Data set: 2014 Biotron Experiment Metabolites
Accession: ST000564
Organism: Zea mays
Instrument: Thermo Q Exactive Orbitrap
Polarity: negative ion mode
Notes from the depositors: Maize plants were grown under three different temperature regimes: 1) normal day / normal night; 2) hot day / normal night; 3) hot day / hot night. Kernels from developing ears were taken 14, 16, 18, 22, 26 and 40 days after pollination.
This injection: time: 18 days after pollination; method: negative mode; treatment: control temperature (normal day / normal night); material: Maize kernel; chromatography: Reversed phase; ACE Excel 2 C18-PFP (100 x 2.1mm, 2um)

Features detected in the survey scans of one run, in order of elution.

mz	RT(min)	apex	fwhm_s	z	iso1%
218.9888	1.30	3.6e4	5	-	-
267.0098	1.30	3.3e4	5	-	-
218.9818	1.31	1.4e5	8	-	-
232.9832	1.31	1.0e5	8	-	-
274.9493	1.31	9.1e4	6	-	-
219.0141	1.31	8.7e4	22	-	-
286.9692	1.31	4.7e4	8	-	-
499.0603	1.31	1.8e5	5	1	19
332.9816	1.31	1.3e5	10	-	-
287.0384	1.31	1.2e5	5	-	-
203.0167	1.31	5.3e4	5	-	-
132.9747	1.31	5.3e4	2	-	-
273.0425	1.31	4.1e4	6	-	-
521.0415	1.32	6.7e4	5	-	-
134.8650	1.32	5.7e4	9	-	-
342.9363	1.32	4.2e4	7	-	-
212.9546	1.33	4.1e4	16	-	-
98.9555	1.33	3.6e4	27	-	-
435.0059	1.33	8.3e4	6	-	-
224.9990	1.33	6.5e4	9	-	-
196.9569	1.33	4.6e4	7	-	-
178.9939	1.33	3.6e4	10	-	-
479.0315	1.34	1.1e5	7	-	-
604.0702	1.34	9.3e4	10	1	22
305.0117	1.34	6.9e4	11	-	-
127.0037	1.34	4.5e4	3	-	-
189.0404	1.34	4.0e4	22	-	-
345.0100	1.34	1.1e5	5	-	-
457.0506	1.34	1.0e5	7	1	21
352.9412	1.34	5.5e4	20	-	-
501.0142	1.34	3.3e4	4	-	-
391.0157	1.35	3.8e5	6	1	11
413.0240	1.35	7.8e4	4	-	-
266.9733	1.35	5.9e4	17	-	-
208.9374	1.35	4.4e4	10	-	-
223.9869	1.35	3.6e4	14	-	-
292.9862	1.35	3.3e4	5	-	-
284.9534	1.35	1.4e5	21	-	-
226.9961	1.35	8.8e4	11	-	-
158.0457	1.35	6.1e4	9	-	-
128.9596	1.36	7.0e4	42	-	-
629.1015	1.36	4.8e4	5	-	-
412.9983	1.36	1.1e5	6	-	-
142.9984	1.36	5.1e4	17	-	-
269.0879	1.36	4.1e4	13	-	-
133.0557	1.36	3.6e4	3	-	-
358.9587	1.36	3.5e4	18	-	-
274.9554	1.37	3.9e4	13	-	-
463.9986	1.37	3.8e4	14	-	-
127.0401	1.37	3.5e4	25	-	-
442.0172	1.38	2.5e5	13	1	12
424.9770	1.38	8.0e4	26	-	-
133.0308	1.38	5.2e4	8	-	-
127.0038	1.38	4.4e4	9	-	-
145.0141	1.38	2.2e5	21	-	-
217.0825	1.38	7.1e4	5	-	-
293.0491	1.38	5.3e4	16	-	-
797.1851	1.38	3.4e4	6	-	-
300.9259	1.38	3.3e4	18	-	-
290.9711	1.39	1.2e5	20	-	-
474.1544	1.39	4.0e4	7	-	-
629.1553	1.40	7.1e4	7	1	28
649.1832	1.40	6.2e4	13	1	37
218.0667	1.40	4.7e4	5	-	-
577.1142	1.40	3.6e4	6	-	-
563.1462	1.40	2.1e5	6	1	26
219.0510	1.40	7.7e4	8	-	-
295.0646	1.40	4.8e4	12	-	-
473.1502	1.41	2.3e5	6	-	-
509.1281	1.41	1.4e5	7	1	19
571.1275	1.41	8.0e4	6	-	-
655.1324	1.42	1.0e5	6	1	26
187.1084	1.43	2.6e5	7	1	12
255.0961	1.44	6.0e4	8	-	-
96.0087	1.47	4.3e4	59	-	-
462.0804	1.48	4.9e4	9	-	-
301.9818	1.48	3.8e4	11	-	-
215.0329	1.49	6.8e4	28	-	-
293.9742	1.49	6.2e4	10	-	-
490.1603	1.49	3.9e4	11	-	-
217.0346	1.49	3.4e4	11	-	-
111.0085	1.49	6.5e4	2	-	-
186.9295	1.49	6.1e4	57	-	-
111.0199	1.50	2.6e5	14	-	-
118.9926	1.50	4.8e4	404	-	-
345.9893	1.50	3.7e4	8	-	-
278.0012	1.50	8.7e4	8	-	-
165.0226	1.50	3.5e4	20	-	-
284.0182	1.51	9.5e4	10	-	-
122.0247	1.51	8.9e4	13	-	-
78.9585	1.51	4.3e4	4	-	-
216.0306	1.52	3.8e5	10	-	-
111.0086	1.52	6.9e4	8	-	-
217.0484	1.52	6.2e4	26	-	-
177.0765	1.53	9.7e4	13	-	-
116.0353	1.54	5.2e4	30	-	-
291.0832	1.55	3.9e4	12	-	-
248.0397	1.57	2.0e5	12	-	-
164.9474	1.57	1.3e5	63	-	-
200.0564	1.58	4.7e4	18	-	-
243.0619	1.58	8.8e4	11	-	-
269.0252	1.59	4.2e4	11	-	-
218.0292	1.60	4.0e4	11	-	-
147.0299	1.61	1.5e5	12	-	-
127.0037	1.61	3.7e4	18	-	-
201.0376	1.61	1.3e5	11	-	-
150.0421	1.62	2.2e5	11	-	-
186.0407	1.63	8.2e4	15	-	-
78.9585	1.63	4.0e4	2	-	-
204.0510	1.64	2.0e5	15	-	-
261.0729	1.64	1.2e5	14	-	-
170.0236	1.64	8.4e4	11	-	-
475.1673	1.65	4.2e4	10	-	-
338.0663	1.65	5.6e4	10	-	-
418.0536	1.66	1.2e5	13	-	-
567.9155	1.66	1.1e5	84	-	-
226.0333	1.66	6.8e4	17	-	-
404.0545	1.66	4.5e4	9	-	-
249.0550	1.67	4.8e4	14	-	-
440.0361	1.67	4.6e4	15	-	-
226.9661	1.67	3.9e4	54	-	-
404.0420	1.67	3.9e4	20	-	-
388.0105	1.67	3.5e4	8	-	-
111.0085	1.68	7.0e4	3	-	-
505.9888	1.68	1.8e5	80	-	-
311.0979	1.68	1.8e5	12	-	-
304.0606	1.68	1.7e5	19	-	-
347.0751	1.68	9.3e4	11	-	-
458.0161	1.68	9.3e4	10	-	-
464.0332	1.68	6.9e4	16	-	-
396.0450	1.69	3.8e5	17	1	13
425.0914	1.69	1.8e5	14	-	-
414.0098	1.69	4.5e4	13	-	-
401.0939	1.69	3.4e4	13	-	-
228.0491	1.69	9.8e4	14	-	-
635.1408	1.69	7.0e4	7	-	-
653.1406	1.69	6.7e4	9	-	-
426.0360	1.69	4.6e4	18	-	-
613.1596	1.69	4.5e4	7	-	-
675.1216	1.69	4.4e4	6	-	-
662.1024	1.69	4.4e4	16	-	-
657.1241	1.69	3.4e4	7	-	-
326.0422	1.70	5.3e4	8	-	-
78.9585	1.70	4.5e4	5	-	-
386.0168	1.70	3.9e4	12	-	-
359.9960	1.70	7.3e4	18	-	-
305.0695	1.70	7.3e4	18	-	-
390.0294	1.72	1.5e5	18	-	-
418.0277	1.72	5.5e4	13	-	-
111.0085	1.72	7.0e4	5	-	-
112.9727	1.72	3.3e4	5	-	-
230.9558	1.77	1.0e5	56	-	-
78.9585	1.77	4.3e4	9	-	-
347.0589	1.77	3.3e5	13	-	-
415.0465	1.78	7.4e4	13	-	-
444.0336	1.79	3.4e4	13	-	-
482.0310	1.79	1.4e5	12	1	16
348.0605	1.79	6.0e4	13	-	-
129.9757	1.79	5.7e4	15	-	-
436.0515	1.81	1.1e5	11	1	14
111.0086	1.81	5.9e4	4	-	-
102.9486	1.81	5.0e4	57	-	-
527.9692	1.81	4.3e4	54	-	-
251.0769	1.81	3.6e4	18	-	-
458.0323	1.82	1.0e5	9	-	-
476.0130	1.82	6.0e4	14	-	-
404.0144	1.82	4.4e4	9	-	-
264.0102	1.83	8.8e4	14	-	-
232.9148	1.83	4.8e4	27	-	-
112.9725	1.83	4.4e4	29	-	-
504.0121	1.83	4.1e4	9	-	-
254.9165	1.83	3.5e4	26	-	-
127.0037	1.83	3.8e4	3	-	-
290.0883	1.84	3.8e4	21	-	-
188.9075	1.84	4.6e4	31	-	-
204.9564	1.85	6.5e4	58	-	-
227.0172	1.85	6.1e4	7	-	-
305.0182	1.86	3.3e4	12	-	-
538.0829	1.87	5.6e4	7	-	-
240.0126	1.87	4.0e4	14	-	-
560.0646	1.88	5.1e4	7	-	-
199.9359	1.89	7.6e4	59	-	-
178.0437	1.89	3.5e4	9	-	-
173.0088	1.90	2.2e5	14	1	10
127.0036	1.91	3.6e4	7	-	-
174.9339	1.91	4.7e4	57	-	-
78.9585	1.91	3.8e4	2	-	-
85.0288	1.93	3.7e4	2	-	-
112.0121	1.94	4.0e4	14	-	-
246.0171	1.94	3.6e4	8	-	-
214.0048	1.95	6.6e4	14	-	-
257.9928	1.95	6.0e4	14	-	-
185.9938	1.95	4.1e4	14	-	-
142.9749	1.95	4.0e4	66	-	-
96.9597	1.96	2.9e5	16	-	-
159.0298	1.96	2.9e5	19	-	-
342.0435	1.96	7.9e4	10	-	-
325.9808	1.96	4.3e4	16	-	-
204.0876	1.97	4.9e4	16	-	-
257.0160	1.98	4.5e4	12	-	-
304.0003	1.98	6.1e4	12	-	-
414.9738	1.98	5.7e4	14	-	-
127.0037	1.98	3.6e4	5	-	-
388.9213	1.98	3.5e4	10	-	-
392.9666	1.98	3.4e4	17	1	41
302.9714	1.98	3.4e4	9	-	-
235.0083	1.99	1.1e5	14	-	-
288.1197	1.99	6.1e4	18	-	-
420.9935	1.99	5.7e4	12	-	-
318.9618	1.99	5.7e4	13	-	-
290.9443	1.99	1.3e5	15	-	-
281.9919	1.99	8.8e4	14	-	-
296.9537	2.00	1.0e5	13	-	-
248.9779	2.01	1.6e5	14	-	-
332.9601	2.01	9.1e4	14	-	-
85.0289	2.01	3.4e4	5	-	-
310.9781	2.01	1.5e5	14	-	-
370.9575	2.01	8.3e4	15	-	-
310.9690	2.01	7.1e4	13	-	-
300.9479	2.01	6.3e4	13	-	-
381.0301	2.01	4.7e4	11	-	-
348.9767	2.02	2.9e5	15	1	12
427.0097	2.02	2.3e5	12	1	13
254.9899	2.02	9.3e4	13	-	-
442.9750	2.02	6.2e4	12	-	-
320.9336	2.02	5.9e4	15	-	-
380.9137	2.02	4.7e4	14	-	-
191.2935	2.02	4.0e4	2	-	-
426.9634	2.02	3.5e4	10	-	-
252.9467	2.02	1.4e5	14	-	-
364.9410	2.02	1.3e5	14	-	-
312.9262	2.02	1.1e5	15	-	-
112.9822	2.02	4.0e4	12	-	-
408.9563	2.02	3.5e4	15	-	-
324.9313	2.02	3.5e4	12	-	-
85.0290	2.02	3.5e4	1	-	-
234.9836	2.03	2.3e5	14	1	9
217.0158	2.03	6.9e4	11	-	-
432.9289	2.03	4.7e4	14	-	-
88.9967	2.03	3.9e4	13	-	-
288.9868	2.03	3.5e4	12	-	-
78.9585	2.03	3.5e4	2	-	-
274.9720	2.03	4.0e5	14	1	8
342.9588	2.04	1.9e5	15	1	11
324.9783	2.04	1.8e5	14	-	-
130.0509	2.04	1.1e5	15	-	-
448.9917	2.04	1.0e5	11	-	-
250.9750	2.04	5.3e4	12	-	-
270.9599	2.05	9.4e4	15	-	-
438.9461	2.06	3.3e4	15	-	-
171.9411	2.06	6.5e4	59	-	-
199.9400	2.06	3.4e4	36	-	-
318.8295	2.07	6.4e4	381	-	-
338.9478	2.07	3.4e4	14	-	-
256.9006	2.08	4.2e4	43	-	-
362.0508	2.09	2.6e5	15	1	13
78.9585	2.09	4.1e4	3	-	-
127.0037	2.09	3.6e4	7	-	-
118.0145	2.10	3.8e4	64	-	-
384.0320	2.10	3.7e4	11	-	-
78.9585	2.11	3.7e4	2	-	-
128.9749	2.11	4.9e4	55	-	-
203.0196	2.11	3.4e4	13	-	-
198.8941	2.12	5.9e4	23	-	-
158.9932	2.12	4.4e4	9	-	-
200.9329	2.13	8.5e4	56	-	-
162.0124	2.13	3.8e4	9	-	-
128.9473	2.13	4.0e4	59	-	-
124.9836	2.14	3.5e4	50	-	-
266.9237	2.14	8.0e4	50	-	-
137.0357	2.15	8.6e4	12	-	-
71.0132	2.16	8.4e4	12	-	-
238.9318	2.16	5.2e4	15	-	-
196.8940	2.16	3.8e4	51	-	-
78.9585	2.16	3.5e4	12	-	-
272.9861	2.17	4.4e4	10	-	-
231.9313	2.17	7.0e4	63	-	-
172.9621	2.17	3.6e4	10	-	-
198.9180	2.18	6.2e4	59	-	-
316.8963	2.18	3.4e4	13	-	-
232.9444	2.18	1.4e5	54	-	-
180.8995	2.18	7.4e4	23	-	-
144.9422	2.18	6.7e4	59	-	-
328.8941	2.18	3.4e4	51	-	-
188.9332	2.19	5.2e4	52	-	-
146.9466	2.20	6.5e4	52	-	-
268.9525	2.20	4.9e4	23	-	-
204.9727	2.20	4.1e4	8	-	-
135.0313	2.20	3.9e4	12	-	-
258.9158	2.20	1.7e5	56	-	-
320.8856	2.20	5.6e4	53	-	-
205.0354	2.20	3.6e4	14	-	-
104.9537	2.21	1.2e5	51	-	-
173.9369	2.21	4.2e4	50	-	-
164.9272	2.21	1.5e5	56	-	-
158.9784	2.21	1.2e5	59	1	14
178.9775	2.21	1.2e5	60	-	-
175.9593	2.21	1.1e5	59	-	-
334.9107	2.21	9.6e4	24	-	-
243.9467	2.21	4.1e4	16	-	-
326.9028	2.22	1.0e5	50	-	-
376.9019	2.22	3.3e4	12	-	-
102.9565	2.23	2.9e5	54	-	-
310.9312	2.23	2.7e5	49	-	-
316.9480	2.23	2.1e5	18	1	8
378.9176	2.23	1.2e5	19	-	-
304.9136	2.23	9.0e4	50	-	-
254.9262	2.23	8.6e4	16	-	-
114.9897	2.23	7.6e4	57	-	-
384.9347	2.23	6.2e4	17	-	-
172.9403	2.23	5.9e4	44	-	-
372.9015	2.23	4.4e4	17	-	-
446.9058	2.23	4.3e4	12	-	-
204.9020	2.23	3.6e4	51	-	-
152.9783	2.23	3.5e5	59	-	-
246.9447	2.23	1.4e5	37	-	-
240.9282	2.23	1.1e5	38	-	-
126.9794	2.23	1.1e5	58	-	-
166.9241	2.23	5.3e4	51	-	-
222.9195	2.23	4.2e4	54	-	-
290.9348	2.23	4.0e4	15	-	-
308.9151	2.24	7.4e4	17	-	-
206.9724	2.24	5.4e4	61	-	-
154.9465	2.24	5.0e4	62	-	-
394.8908	2.24	4.8e4	16	-	-
150.9826	2.24	3.5e4	22	-	-
224.9630	2.25	1.1e5	48	-	-
248.9183	2.25	8.2e4	57	-	-
129.9757	2.25	7.3e4	13	-	-
170.9442	2.25	3.4e4	16	-	-
96.9597	2.26	2.7e5	14	-	-
84.9902	2.26	1.2e5	57	-	-
226.9272	2.26	8.2e4	58	-	-
178.9491	2.26	7.3e4	57	-	-
154.9282	2.26	4.9e4	15	-	-
176.9601	2.26	4.5e4	53	-	-
150.9628	2.26	4.0e4	25	-	-
249.9637	2.26	3.3e4	16	-	-
201.0376	2.26	1.3e5	5	-	-
111.0086	2.26	1.0e5	3	-	-
314.9323	2.26	5.5e4	18	-	-
181.9766	2.26	4.2e4	18	-	-
144.9230	2.26	3.8e4	59	-	-
322.9137	2.26	3.7e4	14	-	-
300.9021	2.26	3.6e4	20	-	-
215.0538	2.27	5.9e4	5	-	-
197.9628	2.28	4.5e4	15	-	-
147.0662	2.29	3.3e5	10	1	6
117.0327	2.30	1.1e5	2	-	-
127.0037	2.30	3.9e4	8	-	-
275.9791	2.30	3.8e4	4	-	-
88.9967	2.30	3.6e4	11	-	-
255.0121	2.31	3.7e4	5	-	-
117.0525	2.32	1.6e5	2	-	-
353.0102	2.32	7.4e4	11	-	-
190.9427	2.32	3.8e4	13	-	-
331.0281	2.32	2.0e5	10	-	-
292.9393	2.32	9.6e4	15	-	-
147.0299	2.33	9.5e4	11	-	-
201.9969	2.33	7.0e4	13	-	-
225.9514	2.33	4.8e4	8	-	-
404.9332	2.33	4.0e4	5	-	-
208.9926	2.33	3.6e4	2	-	-
178.9940	2.34	9.5e4	14	-	-
273.0586	2.34	7.7e4	7	-	-
232.9883	2.34	4.2e4	10	-	-
340.9730	2.34	1.3e5	12	-	-
282.9159	2.34	5.1e4	14	-	-
374.9918	2.34	4.2e4	10	-	-
126.0309	2.34	3.8e4	3	-	-
229.9994	2.35	8.7e4	11	-	-
100.0117	2.35	3.3e4	4	-	-
246.9769	2.35	1.9e5	14	-	-
142.0508	2.35	6.2e4	13	-	-
115.0149	2.35	5.3e4	212	-	-
214.9963	2.36	2.3e5	11	-	-
117.0526	2.36	2.0e5	4	-	-
176.9749	2.36	1.5e5	14	-	-
207.9916	2.36	1.2e5	16	-	-
117.0455	2.36	8.0e4	2	-	-
336.9680	2.36	3.3e4	3	-	-
180.9898	2.36	2.4e5	12	-	-
284.9314	2.36	1.4e5	16	-	-
116.9917	2.36	1.0e5	3	-	-
459.1358	2.36	9.8e4	10	-	-
272.9602	2.36	6.1e4	18	-	-
258.9505	2.36	5.5e4	13	-	-
119.0258	2.36	4.8e4	7	-	-
204.9930	2.36	4.1e4	14	-	-
198.9526	2.37	3.0e5	12	-	-
100.0036	2.37	1.6e5	47	-	-
320.9977	2.37	3.4e4	6	-	-
244.9611	2.37	7.4e4	14	-	-
174.9777	2.38	3.7e5	16	-	-
272.9923	2.38	2.4e5	9	1	9
250.9780	2.38	2.3e5	15	-	-
75.0080	2.38	1.7e5	3	-	-
314.9865	2.38	9.3e4	10	-	-
290.9666	2.38	8.6e4	12	-	-
187.0107	2.38	4.7e4	13	-	-
